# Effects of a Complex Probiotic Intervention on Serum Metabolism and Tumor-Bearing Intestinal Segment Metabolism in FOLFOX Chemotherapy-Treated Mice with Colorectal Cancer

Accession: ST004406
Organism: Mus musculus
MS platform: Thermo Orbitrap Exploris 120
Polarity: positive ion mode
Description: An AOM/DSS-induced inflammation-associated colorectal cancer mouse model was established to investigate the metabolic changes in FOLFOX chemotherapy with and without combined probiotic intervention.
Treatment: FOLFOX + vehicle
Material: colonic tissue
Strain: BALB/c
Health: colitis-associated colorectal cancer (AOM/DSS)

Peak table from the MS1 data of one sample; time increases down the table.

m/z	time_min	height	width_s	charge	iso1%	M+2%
779.605	1.66	1.2e5	3	-	-	-
309.870	1.66	1.2e5	11	-	-	-
294.063	1.66	9.6e4	16	-	-	-
169.026	1.66	9.6e4	17	-	-	-
192.944	1.66	9.1e4	12	-	-	-
325.844	1.66	8.3e4	11	-	-	-
107.967	1.67	8.8e5	15	-	-	-
527.380	1.67	3.4e5	3	-	-	-
320.097	1.67	3.2e5	6	-	-	-
142.976	1.67	2.1e5	29	-	-	-
438.321	1.67	1.6e5	3	-	-	-
745.623	1.67	1.4e5	3	-	-	-
240.866	1.67	1.1e5	18	-	-	-
743.606	1.67	9.1e4	3	-	-	-
311.069	1.67	8.8e4	5	-	-	-
217.061	1.67	8.6e4	8	-	-	-
415.291	1.67	8.4e4	3	-	-	-
336.070	1.69	4.0e5	6	-	-	-
292.144	1.69	3.7e5	3	-	-	-
286.089	1.69	3.2e5	15	-	-	-
436.355	1.69	2.1e5	3	-	-	-
259.103	1.69	1.6e5	5	-	-	-
125.025	1.69	1.4e5	34	-	-	-
170.023	1.69	1.3e5	22	-	-	-
395.241	1.69	1.2e5	3	-	-	-
182.066	1.69	1.1e5	30	-	-	-
387.041	1.69	1.0e5	3	-	-	-
100.050	1.69	8.9e4	5	-	-	-
753.589	1.70	8.9e5	4	1	47	13
751.573	1.70	5.9e5	3	1	54	-
769.561	1.70	5.5e5	5	1	53	20
600.401	1.70	1.7e5	3	-	-	-
221.055	1.70	1.5e5	22	-	-	-
264.096	1.70	8.8e4	3	-	-	-
126.066	1.71	6.1e5	4	-	-	-
329.149	1.71	5.5e5	4	1	19	-
242.113	1.71	3.7e5	4	-	-	-
767.545	1.71	3.7e5	4	-	-	-
768.548	1.71	3.0e5	6	-	-	-
81.290	1.71	2.8e5	4	-	-	-
739.573	1.71	2.5e5	3	1	52	-
115.086	1.71	1.9e5	15	-	-	-
81.066	1.71	1.8e5	3	-	-	-
434.339	1.71	1.4e5	3	-	-	-
257.099	1.71	1.3e5	5	-	-	-
81.401	1.71	1.1e5	3	-	-	-
302.214	1.72	7.9e5	4	1	17	-
368.279	1.72	4.3e5	4	-	-	-
182.032	1.72	3.4e5	27	-	-	-
244.144	1.72	3.3e5	3	-	-	-
414.321	1.72	1.5e5	4	-	-	-
199.107	1.72	1.1e5	21	-	-	-
739.514	1.73	1.3e6	3	1	44	-
722.546	1.73	1.2e6	3	2	74	-
78.398	1.73	1.2e6	3	-	-	-
826.508	1.73	1.1e6	4	1	48	17
184.073	1.73	1.1e6	3	-	-	-
726.057	1.73	9.3e5	3	-	-	-
810.533	1.73	8.9e5	4	1	45	-
1065.846	1.73	8.9e5	3	2	99	-
80.618	1.73	8.1e5	3	-	-	-
158.012	1.73	7.1e5	27	-	-	-
734.569	1.73	6.5e5	40	-	-	-
704.513	1.73	6.5e5	3	-	-	-
82.393	1.73	6.0e5	3	-	-	-
788.540	1.73	5.5e5	3	1	47	29
1085.328	1.73	4.7e5	3	-	-	-
804.516	1.73	4.5e5	4	1	42	-
383.789	1.73	4.4e5	3	2	47	-
152.056	1.73	4.3e5	4	-	-	-
733.541	1.73	4.0e5	3	2	89	-
842.480	1.73	3.5e5	4	-	-	-
80.729	1.73	3.5e5	3	-	-	-
410.290	1.73	3.2e5	3	-	-	-
781.548	1.73	3.2e5	3	-	-	-
785.562	1.73	3.2e5	3	-	-	-
761.628	1.73	2.9e5	3	-	-	-
594.351	1.73	2.8e5	3	-	-	-
391.777	1.73	2.6e5	3	-	-	-
765.035	1.73	2.5e5	3	2	103	-
304.165	1.73	2.4e5	4	-	-	-
757.554	1.73	2.4e5	3	-	-	-
713.553	1.73	2.4e5	3	-	-	-
82.504	1.73	2.3e5	3	-	-	-
371.264	1.73	2.3e5	3	-	-	-
175.895	1.73	2.2e5	3	-	-	-
801.542	1.73	2.2e5	3	-	-	-
610.324	1.73	2.1e5	3	-	-	-
520.376	1.73	2.0e5	3	-	-	-
225.029	1.73	1.9e5	29	-	-	-
179.081	1.73	1.8e5	48	-	-	-
584.473	1.73	1.6e5	18	-	-	-
736.571	1.73	1.4e5	5	-	-	-
308.043	1.73	1.3e5	5	-	-	-
807.569	1.73	1.3e5	3	-	-	-
911.484	1.73	1.3e5	3	-	-	-
120.966	1.73	1.1e5	24	-	-	-
131.081	1.73	8.8e4	34	-	-	-
146.117	1.74	1.3e6	4	-	-	-
508.376	1.74	9.6e5	3	1	34	-
711.541	1.74	6.2e5	3	1	28	-
550.387	1.74	4.8e5	3	-	-	-
727.515	1.74	3.3e5	3	-	-	-
76.618	1.74	2.6e5	3	-	-	-
87.044	1.74	1.8e5	3	-	-	-
136.940	1.74	1.1e5	30	-	-	-
275.277	1.74	1.1e5	32	-	-	-
158.154	1.74	1.0e5	24	-	-	-
202.013	1.74	9.5e4	6	-	-	-
156.113	1.74	8.4e4	29	-	-	-
156.138	1.74	8.3e4	29	-	-	-
570.354	1.75	1.2e6	5	-	-	-
142.035	1.75	1.1e6	27	-	-	-
590.321	1.75	1.1e6	3	1	37	-
606.295	1.75	8.6e5	3	1	45	-
264.107	1.75	8.2e5	15	1	12	-
494.360	1.75	6.5e5	3	-	-	-
300.199	1.75	5.6e5	3	-	-	-
200.996	1.75	4.3e5	34	-	-	-
98.975	1.75	2.6e5	31	-	-	-
356.279	1.75	2.4e5	5	-	-	-
148.042	1.75	1.7e5	4	-	-	-
948.557	1.75	1.5e5	3	-	-	-
592.335	1.75	1.2e5	3	-	-	-
120.065	1.75	1.0e5	34	-	-	-
328.104	1.76	7.1e5	4	-	-	-
199.999	1.76	6.9e5	33	-	-	-
608.465	1.76	5.7e5	3	-	-	-
667.273	1.76	4.5e5	3	-	-	-
160.045	1.76	1.9e5	23	-	-	-
602.393	1.76	1.7e5	3	-	-	-
78.956	1.76	1.6e5	18	-	-	-
186.036	1.76	1.5e5	21	-	-	-
548.371	1.77	1.0e6	3	1	26	-
168.025	1.77	9.3e5	25	-	-	-
492.345	1.77	8.4e5	3	-	-	-
562.328	1.77	5.8e5	2	-	-	-
337.237	1.77	3.8e5	5	-	-	-
342.263	1.77	3.5e5	5	1	22	-
924.559	1.77	3.4e5	3	-	-	-
395.240	1.77	1.8e5	3	-	-	-
411.214	1.77	1.6e5	3	-	-	-
170.129	1.77	1.3e5	35	-	-	-
487.106	1.77	9.4e4	21	-	-	-
528.308	1.79	6.7e5	4	1	30	-
504.344	1.79	6.5e5	3	-	-	-
645.287	1.79	3.0e5	3	-	-	-
831.694	1.79	3.0e5	3	-	-	-
111.091	1.79	2.7e5	81	-	-	-
568.280	1.79	2.3e5	3	-	-	-
167.048	1.80	1.1e6	38	-	-	-
199.001	1.80	1.0e6	37	-	-	-
328.248	1.80	8.5e5	3	-	-	-
518.301	1.80	8.1e5	3	-	-	-
606.449	1.80	5.8e5	3	-	-	-
418.316	1.80	4.3e5	5	-	-	-
928.584	1.80	3.9e5	3	-	-	-
88.050	1.80	3.6e5	35	-	-	-
267.072	1.80	3.3e5	38	-	-	-
926.572	1.80	2.4e5	3	-	-	-
132.077	1.80	2.3e5	36	-	-	-
166.055	1.80	1.8e5	19	-	-	-
137.107	1.80	1.3e5	27	-	-	-
829.677	1.80	1.3e5	5	-	-	-
150.055	1.80	1.1e5	37	-	-	-
925.517	1.81	1.1e6	3	1	56	26
580.433	1.81	9.5e5	3	1	40	-
887.563	1.81	8.3e5	3	1	39	-
548.275	1.81	7.9e5	3	1	51	-
564.249	1.81	5.5e5	3	1	54	17
508.277	1.81	5.2e5	3	-	-	-
907.529	1.81	4.1e5	3	-	-	-
932.620	1.81	4.0e5	3	1	71	-
478.329	1.81	3.7e5	4	-	-	-
546.304	1.81	3.6e5	3	-	-	-
632.401	1.81	3.5e5	3	-	-	-
625.519	1.81	3.2e5	3	-	-	-
947.501	1.81	2.1e5	3	-	-	-
930.595	1.81	1.9e5	3	-	-	-
931.527	1.81	1.5e5	3	-	-	-
180.978	1.81	1.5e5	18	-	-	-
169.061	1.81	1.4e5	34	-	-	-
219.076	1.81	9.4e4	7	-	-	-
627.534	1.82	1.2e6	3	1	46	10
249.126	1.82	1.1e6	3	-	-	-
250.079	1.82	9.8e5	5	-	-	-
600.402	1.82	9.3e5	3	-	-	-
276.116	1.82	7.9e5	4	-	-	-
524.275	1.82	7.9e5	3	-	-	-
900.557	1.82	6.7e5	3	-	-	-
540.248	1.82	4.8e5	3	-	-	-
339.141	1.82	4.8e5	5	-	-	-
983.643	1.82	3.7e5	5	-	-	-
508.339	1.82	3.2e5	3	-	-	-
923.503	1.82	3.1e5	3	-	-	-
126.102	1.82	3.0e5	76	-	-	-
341.156	1.82	2.8e5	5	-	-	-
144.032	1.82	1.7e5	27	-	-	-
286.150	1.82	1.4e5	3	-	-	-
130.086	1.82	1.2e5	4	-	-	-
